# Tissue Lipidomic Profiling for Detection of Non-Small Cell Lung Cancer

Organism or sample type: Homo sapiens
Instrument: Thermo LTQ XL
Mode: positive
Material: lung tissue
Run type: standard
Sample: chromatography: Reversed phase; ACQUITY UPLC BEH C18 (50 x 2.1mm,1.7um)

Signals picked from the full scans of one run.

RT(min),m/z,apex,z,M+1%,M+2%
13.63,664.4544,5.6e6,-,-,-
13.79,663.4513,9.3e6,-,-,-
13.79,680.4777,3.5e6,-,-,-
14.00,907.2550,1.1e7,-,-,-
14.00,908.2544,1.0e7,1,44,-
14.00,906.2546,9.5e6,-,-,-
14.00,228.1950,3.3e6,-,-,-
14.10,690.5795,5.0e6,-,-,-
14.14,647.5561,1.2e7,1,31,-
14.14,274.2731,4.0e6,-,-,-
14.20,415.2100,2.5e6,-,-,-
14.36,980.2734,7.8e6,1,92,58
14.54,130.1587,3.8e6,-,-,-
14.65,1054.2918,4.8e6,-,-,-
14.67,1055.2931,5.8e6,1,84,-
14.67,228.1952,2.9e6,-,-,-
14.77,121.1222,4.7e7,-,-,-
15.03,694.6110,4.8e6,-,-,-
15.09,103.1119,1.4e7,-,-,-
15.11,415.2102,2.3e6,-,-,-
15.15,121.1222,5.0e7,-,-,-
15.19,228.1952,3.1e6,-,-,-
15.32,130.1587,3.1e6,-,-,-
15.68,103.1119,1.7e7,-,-,-
15.74,368.4239,2.8e6,-,-,-
15.87,415.2103,3.4e6,-,-,-
15.99,121.1221,5.8e7,-,-,-
16.17,256.2625,2.4e6,-,-,-
16.35,121.1221,6.2e7,-,-,-
16.47,226.1792,2.0e6,-,-,-
16.96,116.1432,3.3e6,-,-,-
17.18,228.1951,4.3e6,-,-,-
17.59,368.4242,2.8e6,-,-,-
